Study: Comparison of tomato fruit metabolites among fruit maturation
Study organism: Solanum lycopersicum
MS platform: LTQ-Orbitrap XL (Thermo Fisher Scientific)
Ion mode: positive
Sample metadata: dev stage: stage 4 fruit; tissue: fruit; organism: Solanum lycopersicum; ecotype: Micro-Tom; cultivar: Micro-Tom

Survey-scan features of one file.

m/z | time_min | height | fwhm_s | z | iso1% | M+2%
672.825 | 24.27 | 4.6e4 | 23 | 2 | 64 | -
903.495 | 24.30 | 4.7e4 | 26 | - | - | -
327.515 | 24.30 | 4.2e4 | 18 | - | - | -
592.384 | 24.33 | 6.3e4 | 53 | - | - | -
528.237 | 24.33 | 3.9e4 | 11 | - | - | -
235.184 | 24.36 | 7.0e4 | 13 | - | - | -
659.271 | 24.39 | 1.7e5 | 10 | 1 | 34 | -
563.294 | 24.39 | 1.1e5 | 10 | 2 | 52 | -
693.277 | 24.39 | 1.0e5 | 15 | 1 | 47 | -
652.405 | 24.39 | 9.9e4 | 11 | 1 | 37 | -
677.282 | 24.39 | 5.6e4 | 11 | - | - | -
490.353 | 24.39 | 4.3e4 | 10 | - | - | -
295.102 | 24.42 | 3.1e5 | 13 | 1 | 10 | -
415.321 | 24.42 | 2.7e5 | 11 | 1 | 22 | -
871.469 | 24.42 | 2.1e5 | 11 | 1 | 46 | -
457.155 | 24.42 | 2.0e5 | 15 | 1 | 14 | -
325.113 | 24.42 | 1.7e5 | 35 | 1 | 10 | -
744.453 | 24.42 | 1.7e5 | 11 | 1 | 48 | -
577.374 | 24.42 | 1.0e5 | 10 | 1 | 35 | -
884.845 | 24.42 | 9.4e4 | 11 | - | - | -
709.416 | 24.42 | 9.1e4 | 10 | 1 | 37 | -
884.595 | 24.42 | 8.4e4 | 11 | 2 | 102 | -
692.291 | 24.42 | 5.3e4 | 8 | 2 | 59 | -
595.384 | 24.42 | 4.9e4 | 8 | - | - | -
1033.522 | 24.42 | 4.4e4 | 8 | 1 | 50 | -
619.208 | 24.42 | 4.2e4 | 22 | - | - | -
1327.617 | 24.42 | 4.0e4 | 25 | 1 | 62 | -
334.186 | 24.42 | 3.9e4 | 642 | - | - | -
884.344 | 24.46 | 4.7e4 | 11 | - | - | -
885.346 | 24.46 | 4.5e4 | 15 | - | - | -
608.416 | 24.52 | 8.5e4 | 11 | 1 | 27 | -
195.088 | 24.55 | 2.7e5 | 7 | - | - | -
1064.564 | 24.55 | 1.2e5 | 11 | 1 | 53 | 20
541.299 | 24.55 | 7.8e4 | 11 | 2 | 79 | -
1330.636 | 24.55 | 5.7e4 | 22 | - | - | -
1365.672 | 24.58 | 8.7e4 | 25 | 1 | 81 | -
711.432 | 24.61 | 5.6e4 | 25 | - | - | -
720.344 | 24.61 | 5.3e4 | 27 | 1 | 46 | -
893.511 | 24.64 | 2.5e5 | 9 | 1 | 42 | 14
683.846 | 24.64 | 1.7e5 | 11 | 2 | 72 | -
873.485 | 24.64 | 1.6e5 | 27 | 1 | 48 | 12
731.458 | 24.64 | 1.3e5 | 9 | 1 | 34 | -
376.233 | 24.64 | 4.3e4 | 461 | - | - | -
1044.501 | 24.67 | 1.3e5 | 12 | 1 | 59 | -
588.353 | 24.67 | 8.1e4 | 11 | 1 | 31 | -
691.852 | 24.67 | 6.4e4 | 26 | - | - | -
531.268 | 24.67 | 5.3e4 | 11 | 2 | 57 | -
526.786 | 24.67 | 4.5e4 | 20 | 2 | 50 | -
1329.633 | 24.70 | 7.1e4 | 25 | - | - | -
498.291 | 24.70 | 5.7e4 | 11 | - | - | -
235.175 | 24.70 | 4.8e4 | 45 | - | - | -
229.143 | 24.70 | 4.7e4 | 510 | - | - | -
673.833 | 24.73 | 2.0e5 | 20 | 2 | 56 | -
289.071 | 24.73 | 8.6e4 | 16 | - | - | -
761.229 | 24.73 | 6.8e4 | 11 | 1 | 42 | -
521.129 | 24.76 | 1.4e5 | 13 | 1 | 29 | -
923.366 | 24.76 | 8.6e4 | 9 | - | - | -
1044.538 | 24.76 | 4.4e4 | 11 | - | - | -
923.867 | 24.79 | 1.8e5 | 12 | 2 | 56 | -
758.381 | 24.79 | 1.1e5 | 18 | - | - | -
199.216 | 24.79 | 4.6e4 | 32 | - | - | -
336.202 | 24.79 | 3.9e4 | 284 | - | - | -
195.088 | 24.82 | 3.1e5 | 38 | - | - | -
923.617 | 24.82 | 1.8e5 | 11 | 2 | 71 | -
657.244 | 24.85 | 4.9e4 | 21 | 1 | 48 | -
1032.538 | 24.88 | 2.3e5 | 11 | 1 | 59 | 18
576.389 | 24.88 | 1.6e5 | 11 | 1 | 39 | -
525.286 | 24.88 | 1.5e5 | 12 | 2 | 57 | -
235.176 | 24.88 | 4.6e4 | 11 | - | - | -
827.260 | 24.93 | 3.3e5 | 13 | 1 | 43 | 11
969.398 | 24.93 | 4.4e4 | 18 | 1 | 41 | -
607.320 | 24.96 | 1.5e5 | 13 | 2 | 70 | -
232.137 | 24.96 | 5.7e4 | 14 | - | - | -
1017.831 | 24.96 | 5.1e4 | 9 | - | - | -
416.352 | 24.96 | 4.2e4 | 15 | - | - | -
831.235 | 25.06 | 4.0e4 | 9 | - | - | -
1098.569 | 25.09 | 1.0e5 | 13 | 1 | 54 | -
1063.532 | 25.09 | 9.7e4 | 11 | 1 | 49 | -
989.329 | 25.15 | 7.6e4 | 9 | 1 | 57 | -
157.086 | 25.15 | 5.0e4 | 430 | - | - | -
636.411 | 25.18 | 1.5e5 | 9 | 1 | 46 | -
555.296 | 25.18 | 1.1e5 | 11 | 2 | 55 | -
650.390 | 25.18 | 8.2e4 | 18 | 1 | 43 | -
854.344 | 25.18 | 5.8e4 | 11 | - | - | -
988.423 | 25.18 | 5.5e4 | 15 | 1 | 39 | -
1106.538 | 25.18 | 4.5e4 | 15 | - | - | -
1092.559 | 25.21 | 1.1e5 | 13 | 1 | 63 | -
195.088 | 25.27 | 2.8e5 | 15 | - | - | -
235.175 | 25.27 | 4.8e4 | 17 | - | - | -
197.117 | 25.27 | 4.5e4 | 614 | - | - | -
694.292 | 25.33 | 8.1e4 | 22 | 1 | 34 | -
1046.553 | 25.36 | 7.8e4 | 9 | 1 | 36 | -
239.212 | 25.36 | 5.5e4 | 17 | - | - | -
532.293 | 25.36 | 5.3e4 | 7 | 2 | 42 | -
590.405 | 25.36 | 4.5e4 | 11 | - | - | -
639.234 | 25.39 | 5.8e4 | 13 | - | - | -
1098.569 | 25.42 | 6.7e4 | 11 | 1 | 86 | -
235.176 | 25.42 | 5.0e4 | 17 | - | - | -
235.186 | 25.42 | 4.8e4 | 7 | - | - | -
542.292 | 25.45 | 4.1e4 | 13 | - | - | -
